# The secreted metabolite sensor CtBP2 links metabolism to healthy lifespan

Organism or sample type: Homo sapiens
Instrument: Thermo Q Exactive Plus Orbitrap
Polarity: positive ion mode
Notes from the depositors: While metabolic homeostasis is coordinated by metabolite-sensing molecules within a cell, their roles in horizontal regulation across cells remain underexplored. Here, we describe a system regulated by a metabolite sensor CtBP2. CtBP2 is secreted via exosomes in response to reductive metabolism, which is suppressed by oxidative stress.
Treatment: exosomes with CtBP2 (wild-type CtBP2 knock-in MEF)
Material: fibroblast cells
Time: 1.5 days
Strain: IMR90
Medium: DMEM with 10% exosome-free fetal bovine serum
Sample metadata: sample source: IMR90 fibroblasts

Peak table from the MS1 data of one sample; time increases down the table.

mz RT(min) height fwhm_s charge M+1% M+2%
143.030 16.05 1.6e4 9 - - -
132.958 16.08 2.6e4 3 - - -
349.073 16.08 2.3e4 9 1 14 -
120.065 16.08 1.3e4 2 - - -
141.091 16.10 1.6e4 18 - - -
132.958 16.12 6.3e4 2 - - -
104.963 16.12 2.0e4 4 - - -
90.948 16.12 1.8e4 5 - - -
118.942 16.12 1.7e4 2 - - -
162.969 16.12 1.6e4 6 - - -
170.980 16.13 2.0e4 28 - - -
113.060 16.14 1.3e4 30 - - -
315.142 16.17 3.0e4 3 - - -
498.208 16.18 1.7e4 3 - - -
249.155 16.18 1.5e4 5 1 10 -
156.042 16.20 1.0e5 3 - - -
152.969 16.20 1.6e4 17 - - -
576.661 16.21 2.0e4 5 1 24 -
138.529 16.22 1.6e4 4 - - -
156.042 16.24 1.4e5 7 - - -
87.080 16.25 3.9e4 199 - - -
339.107 16.28 5.2e4 8 - - -
220.038 16.28 4.2e4 6 - - -
132.958 16.28 4.1e4 3 - - -
484.218 16.28 3.4e4 11 1 19 -
389.120 16.28 3.0e4 9 - - -
138.529 16.28 2.5e4 4 - - -
178.565 16.28 1.5e4 4 - - -
189.839 16.28 1.5e4 4 - - -
577.164 16.28 1.4e4 14 1 25 -
485.631 16.28 1.3e4 11 2 39 -
206.055 16.29 1.1e5 11 1 7 -
222.029 16.29 8.6e4 6 1 4 5
302.565 16.29 4.5e4 8 2 24 -
211.033 16.29 4.0e4 7 - - -
283.997 16.29 3.8e4 10 - - -
394.098 16.29 3.2e4 9 2 28 -
458.672 16.29 2.5e4 8 1 14 -
124.999 16.29 1.2e4 5 - - -
642.239 16.29 1.2e4 7 - - -
522.173 16.29 1.2e4 8 - - -
405.095 16.29 2.0e4 6 - - -
286.597 16.29 1.7e4 7 2 36 -
552.210 16.29 1.6e4 9 1 10 -
132.958 16.30 3.4e4 7 - - -
153.523 16.30 2.2e4 12 - - -
302.008 16.30 1.4e4 13 - - -
185.070 16.31 5.0e4 7 1 4 -
294.579 16.31 1.6e4 7 - - -
212.052 16.31 1.2e4 9 - - -
733.270 16.32 4.6e4 8 - - -
184.102 16.32 2.8e4 3 - - -
641.738 16.32 2.7e4 6 1 15 -
367.151 16.32 1.5e4 7 - - -
611.227 16.32 1.4e4 6 3 62 -
98.984 16.32 1.3e4 5 - - -
61.132 16.32 1.2e4 9 - - -
149.002 16.32 1.2e4 55 - - -
184.079 16.33 3.4e4 5 - - -
184.103 16.33 2.9e4 3 - - -
550.707 16.33 2.3e4 7 - - -
672.249 16.33 1.2e4 3 - - -
184.069 16.34 1.1e5 8 - - -
184.066 16.34 1.5e4 10 - - -
178.566 16.35 1.2e4 4 - - -
184.045 16.35 2.7e4 5 - - -
301.152 16.38 1.4e4 15 - - -
576.660 16.40 2.0e4 5 1 21 -
141.091 16.41 1.4e4 6 - - -
353.123 16.41 2.3e4 4 - - -
498.208 16.41 1.4e4 3 1 20 -
170.057 16.42 4.4e4 8 1 6 -
249.155 16.42 1.6e4 5 - - -
132.958 16.43 2.8e4 4 - - -
141.091 16.47 1.6e4 4 - - -
168.979 16.48 5.9e4 14 1 3 38
69.113 16.48 4.1e4 3 - - -
132.958 16.49 2.1e4 4 - - -
218.138 16.54 1.4e4 49 - - -
141.091 16.55 1.5e4 6 - - -
169.086 16.55 1.2e4 11 - - -
99.044 16.58 1.4e4 22 - - -
118.086 16.59 1.3e5 7 - - -
69.113 16.59 5.1e4 11 - - -
88.112 16.62 3.5e4 479 - - -
74.096 16.63 5.5e4 114 - - -
132.958 16.63 2.5e4 8 - - -
168.979 16.65 5.7e4 8 - - -
623.032 16.67 1.3e5 48 1 14 -
141.091 16.67 1.5e4 8 - - -
157.086 16.67 1.6e4 53 - - -
83.085 16.67 1.4e4 74 - - -
118.086 16.69 1.3e5 10 - - -
170.979 16.70 1.3e4 2 - - -
113.060 16.71 1.3e4 5 - - -
132.958 16.72 1.9e4 5 - - -
65.060 16.74 1.3e5 20 - - -
69.113 16.76 5.2e4 5 - - -
667.086 16.76 2.8e4 38 - - -
644.010 16.76 1.5e4 37 - - -
99.044 16.76 1.3e4 4 - - -
169.086 16.77 1.2e4 6 1 14 -
84.960 16.78 3.3e4 114 - - -
141.091 16.78 1.4e4 2 - - -
113.060 16.78 1.3e4 4 - - -
167.013 16.79 3.5e4 61 - - -
69.113 16.80 5.0e4 4 - - -
118.086 16.82 1.2e5 5 - - -
168.979 16.82 9.1e4 13 1 3 27
180.979 16.82 1.8e4 21 - - -
141.091 16.82 1.4e4 9 - - -
152.969 16.82 1.4e4 17 - - -
166.986 16.82 1.2e4 42 - - -
169.086 16.84 1.2e4 9 - - -
164.984 16.85 5.1e4 13 - - -
132.958 16.85 2.6e4 8 - - -
182.958 16.85 1.6e4 15 - - -
69.113 16.86 5.2e4 23 - - -
118.086 16.88 1.2e5 4 - - -
152.969 16.91 1.3e4 9 - - -
132.958 16.92 3.1e4 2 - - -
113.060 16.92 1.3e4 18 - - -
162.969 16.92 1.3e4 23 - - -
659.984 16.93 5.5e4 38 - - -
168.979 16.99 4.7e4 4 - - -
121.072 17.01 2.8e4 8 - - -
141.091 17.01 1.4e4 5 - - -
132.958 17.02 1.9e4 3 - - -
141.091 17.05 1.5e4 3 - - -
201.112 17.05 1.3e4 32 - - -
168.979 17.06 1.0e5 2 1 2 32
164.984 17.06 9.5e4 2 - - -
132.958 17.06 3.8e4 2 - - -
182.995 17.06 3.0e4 2 - - -
184.995 17.06 2.9e4 2 - - -
196.974 17.06 2.4e4 2 - - -
122.974 17.06 1.8e4 5 - - -
205.987 17.06 1.5e4 6 - - -
172.975 17.06 1.3e4 2 - - -
169.086 17.09 1.2e4 29 - - -
152.969 17.11 1.7e4 9 - - -
118.086 17.17 1.2e5 15 - - -
359.521 17.20 3.6e4 12 2 31 -
245.061 17.20 3.2e4 13 2 16 -
152.969 17.20 1.2e4 13 - - -
343.552 17.20 1.2e4 11 2 27 -
489.114 17.21 2.3e4 13 1 17 -
118.086 17.22 1.2e5 17 - - -
113.060 17.23 1.4e4 29 - - -
224.037 17.24 1.7e4 15 2 21 -
123.055 17.24 1.4e4 11 - - -
334.065 17.24 1.4e4 23 - - -
124.016 17.26 1.3e4 13 - - -
258.102 17.27 3.2e4 4 - - -
238.045 17.30 1.4e4 12 - - -
172.531 17.30 1.2e4 5 - - -
165.523 17.30 1.2e4 7 - - -
447.067 17.31 6.6e4 16 1 16 -
431.118 17.32 1.1e5 7 1 12 4
198.052 17.32 2.8e4 10 1 7 -
646.282 17.32 1.6e4 12 1 28 -
730.268 17.32 1.4e4 8 - - -
688.220 17.32 1.4e4 7 - - -
258.061 17.32 1.3e4 6 - - -
104.107 17.34 1.7e4 6 - - -
124.999 17.34 1.2e4 11 - - -
280.091 17.35 8.2e4 12 1 10 -
375.188 17.35 3.1e4 10 1 14 -
296.065 17.37 3.5e4 11 - - -
537.194 17.37 3.4e4 11 - - -
772.313 17.37 3.1e4 7 - - -
181.536 17.37 2.9e4 11 - - -
259.107 17.37 2.6e4 12 - - -
285.069 17.37 2.5e4 10 2 19 -
264.046 17.37 2.4e4 11 - - -
132.958 17.37 2.3e4 9 - - -
258.117 17.37 5.0e4 10 - - -
286.104 17.37 1.7e4 12 - - -
666.120 17.37 1.6e4 15 - - -
216.069 17.37 1.6e4 2 - - -
123.055 17.39 1.5e4 6 - - -
258.104 17.40 6.1e4 5 - - -
260.116 17.40 1.5e4 3 - - -
104.107 17.40 1.3e4 3 - - -
258.063 17.40 1.2e4 6 - - -
258.118 17.41 3.8e4 5 - - -
333.569 17.42 3.1e4 10 2 29 -
150.969 17.43 1.3e5 2 1 2 -
174.529 17.43 1.8e4 12 2 14 -
165.523 17.43 1.4e4 3 - - -
172.531 17.43 1.3e4 4 - - -
114.091 17.44 4.0e4 3 - - -
123.055 17.44 1.5e4 4 - - -
332.551 17.44 1.2e4 6 - - -
84.960 17.44 2.3e4 15 - - -
332.552 17.46 1.4e4 11 - - -
332.553 17.46 1.3e4 4 - - -
87.080 17.47 4.0e4 42 - - -
249.155 17.48 1.5e4 19 - - -
389.179 17.49 3.2e4 18 - - -
132.958 17.49 2.0e4 7 - - -
332.557 17.49 1.8e4 3 - - -
141.091 17.50 1.3e4 18 - - -
129.054 17.50 6.8e4 2 - - -
664.618 17.50 1.8e4 11 - - -
69.033 17.50 1.4e4 2 - - -
450.561 17.50 1.2e4 5 - - -
118.086 17.52 1.4e5 9 - - -
85.028 17.52 4.1e4 2 - - -
224.128 17.52 2.8e4 77 - - -
114.091 17.53 1.3e5 8 1 7 -
69.033 17.53 5.9e4 2 - - -
267.038 17.53 1.6e4 5 - - -
253.049 17.53 1.5e4 4 - - -
338.596 17.53 1.4e4 3 - - -
283.011 17.54 8.4e4 5 1 10 18
87.044 17.54 4.8e4 2 - - -
210.046 17.55 1.2e5 4 - - -
61.028 17.55 2.9e4 3 - - -
541.600 17.55 2.8e4 6 2 35 -
419.084 17.55 2.6e4 5 - - -
278.008 17.55 2.4e4 5 - - -
210.547 17.55 1.4e4 4 - - -
209.048 17.55 1.2e4 2 - - -
282.003 17.55 1.2e4 4 - - -
75.044 17.56 5.4e4 3 - - -
202.059 17.56 3.4e4 5 2 15 -
667.086 17.56 2.4e4 5 - - -
194.071 17.56 2.3e4 6 - - -
211.046 17.56 2.0e4 4 - - -
206.071 17.56 1.3e4 6 - - -
183.056 17.56 3.0e4 3 - - -
100.076 17.56 2.5e4 5 - - -
666.132 17.56 1.6e4 11 - - -
418.076 17.57 6.9e4 5 - - -
388.149 17.57 5.0e4 9 1 16 -
145.097 17.57 4.9e4 6 - - -
81.033 17.57 4.2e4 3 - - -
115.036 17.57 2.6e4 6 - - -
128.070 17.57 1.4e4 6 - - -
87.044 17.58 1.2e5 3 - - -
483.164 17.58 9.1e4 3 2 33 -
389.122 17.58 6.4e4 7 - - -
302.085 17.58 4.8e4 6 - - -
103.039 17.58 2.5e4 4 - - -
110.081 17.58 2.2e4 5 - - -
184.073 17.58 2.2e4 3 - - -
365.136 17.58 2.1e4 3 - - -
457.276 17.58 2.1e4 3 - - -
183.111 17.58 1.9e4 3 - - -
116.070 17.58 1.5e4 5 - - -
61.028 17.59 9.2e4 3 - - -
117.054 17.59 9.2e4 3 - - -
214.128 17.59 3.2e4 5 - - -
349.915 17.59 3.0e4 3 - - -
219.187 17.59 2.4e4 7 - - -
300.586 17.59 2.2e4 2 - - -
237.196 17.59 1.7e4 5 - - -
336.592 17.59 1.4e4 15 - - -
183.068 17.59 1.4e4 3 - - -
384.138 17.60 1.1e5 6 2 27 -
183.113 17.60 9.0e4 3 - - -
293.099 17.60 8.0e4 6 - - -
212.113 17.60 6.3e4 5 - - -
391.126 17.60 4.0e4 4 - - -
389.110 17.60 3.9e4 5 - - -
91.039 17.60 3.7e4 266 - - -
243.118 17.60 3.4e4 6 - - -
268.211 17.60 3.3e4 6 - - -
183.074 17.60 3.1e4 3 - - -
227.175 17.60 2.7e4 4 - - -
424.604 17.60 2.7e4 5 - - -
300.087 17.60 2.6e4 3 - - -
73.027 17.60 2.4e4 4 - - -
332.552 17.60 1.3e4 6 - - -
165.051 17.60 1.3e4 9 - - -
75.044 17.61 1.4e5 3 - - -
240.180 17.61 6.1e4 6 - - -
391.625 17.61 4.0e4 3 - - -
354.284 17.61 3.5e4 6 - - -
365.205 17.61 3.0e4 3 - - -
480.352 17.61 2.7e4 6 - - -
303.083 17.61 2.7e4 5 - - -
454.631 17.61 2.5e4 5 - - -
284.206 17.61 2.4e4 4 - - -
228.107 17.61 2.0e4 5 - - -
73.065 17.62 6.3e4 86 - - -
165.072 17.62 6.1e4 7 - - -
514.640 17.62 3.7e4 4 - - -
267.180 17.62 2.5e4 3 - - -
184.073 17.62 1.8e4 5 - - -
171.149 17.62 1.7e4 10 - - -
242.123 17.62 1.5e4 7 - - -
166.082 17.62 1.2e4 4 - - -
61.028 17.63 1.4e5 2 - - -
365.087 17.63 6.4e4 3 - - -
365.226 17.63 1.9e4 6 - - -
194.074 17.63 1.6e4 4 - - -
159.113 17.63 1.4e4 3 - - -
151.096 17.63 1.2e4 5 - - -
177.622 17.63 9.4e4 4 - - -
349.916 17.63 9.1e4 5 - - -
365.249 17.63 7.5e4 6 - - -
365.125 17.63 4.0e4 3 - - -
96.936 17.63 2.7e4 4 - - -
88.047 17.63 2.5e4 5 - - -
61.027 17.64 1.2e5 5 - - -
183.077 17.64 9.5e4 13 - - -
365.132 17.64 5.1e4 6 - - -
149.069 17.64 3.2e4 6 - - -
71.049 17.64 2.9e4 3 - - -
166.076 17.64 2.1e4 6 - - -
183.094 17.65 1.1e5 9 - - -
365.190 17.65 9.9e4 4 - - -
91.039 17.65 6.8e4 6 - - -
149.117 17.65 6.3e4 8 - - -
126.022 17.66 1.4e5 12 - - -
117.054 17.66 1.4e5 4 - - -
365.082 17.66 1.2e5 7 - - -
73.028 17.66 8.7e4 11 - - -
103.039 17.66 5.3e4 6 - - -
364.415 17.66 2.7e4 17 - - -
228.144 17.67 8.3e4 8 - - -
490.179 17.67 4.2e4 4 - - -
207.159 17.67 4.0e4 7 - - -
365.105 17.67 3.8e4 5 - - -
365.220 17.67 3.5e4 7 - - -
293.600 17.67 2.0e4 6 - - -
107.070 17.67 1.4e4 5 - - -
365.186 17.68 1.1e5 16 - - -
337.258 17.68 6.8e4 13 - - -
365.137 17.68 5.7e4 7 - - -
135.101 17.68 4.4e4 4 - - -
223.154 17.69 1.1e5 9 - - -
159.065 17.69 1.1e5 12 - - -
364.939 17.69 5.3e4 17 - - -
210.046 17.69 4.3e4 3 - - -
167.082 17.69 1.3e4 8 - - -
73.027 17.69 3.3e4 8 - - -
183.431 17.69 1.4e4 5 - - -
62.752 17.70 5.3e4 19 - - -
375.149 17.70 1.6e4 4 - - -
177.622 17.71 1.1e5 5 - - -
91.290 17.71 7.3e4 20 - - -
167.091 17.71 4.6e4 2 - - -
365.913 17.71 3.9e4 19 3 34 -
96.936 17.71 3.4e4 9 - - -
363.827 17.71 1.8e4 5 - - -
101.060 17.72 6.6e4 16 - - -
147.059 17.72 6.2e4 6 - - -
365.390 17.72 5.5e4 17 - - -
176.063 17.72 4.6e4 6 - - -
71.049 17.72 3.3e4 3 - - -
81.033 17.73 1.5e5 7 - - -
186.094 17.73 9.6e4 18 - - -
183.167 17.73 9.4e4 18 - - -
163.075 17.73 6.6e4 3 - - -
86.032 17.74 4.6e4 3 - - -
148.064 17.74 2.6e4 11 - - -
349.170 17.75 7.8e4 10 - - -
369.173 17.75 3.1e4 8 - - -
345.211 17.75 2.0e4 8 - - -
285.110 17.76 7.7e4 8 - - -
161.096 17.76 7.1e4 9 - - -
129.048 17.76 1.7e4 17 - - -
293.099 17.76 1.6e4 4 - - -
364.936 17.76 6.5e4 20 - - -
103.039 17.76 6.3e4 3 - - -
131.059 17.76 3.0e4 13 - - -
376.149 17.77 9.5e4 3 2 53 -
366.178 17.77 5.8e4 12 - - -
71.049 17.77 3.8e4 3 - - -
177.622 17.78 1.2e5 4 - - -
167.080 17.78 1.2e5 17 - - -
188.805 17.78 1.1e5 9 - - -
349.917 17.78 1.1e5 9 - - -
381.430 17.78 1.1e5 4 - - -
365.393 17.78 6.9e4 17 - - -
183.564 17.78 1.8e4 13 - - -
179.106 17.78 1.8e4 12 - - -
299.148 17.78 1.5e4 6 - - -
424.102 17.79 5.6e4 5 - - -
71.049 17.79 3.2e4 4 - - -
366.512 17.79 1.7e4 7 - - -
194.070 17.79 1.5e4 4 - - -
184.093 17.80 1.2e5 9 - - -
333.063 17.80 3.9e4 6 - - -
67.562 17.80 3.2e4 7 - - -
182.822 17.80 1.8e4 10 - - -
256.175 17.80 1.6e4 8 - - -
183.074 17.81 1.3e5 5 - - -
183.096 17.81 1.3e5 4 - - -
365.193 17.81 9.7e4 9 - - -
365.132 17.81 7.9e4 5 - - -
183.069 17.81 7.1e4 5 - - -
365.198 17.81 6.1e4 8 - - -
365.116 17.81 5.0e4 4 - - -
183.073 17.82 7.7e4 14 - - -
183.352 17.82 5.5e4 20 - - -
62.752 17.82 3.5e4 18 - - -
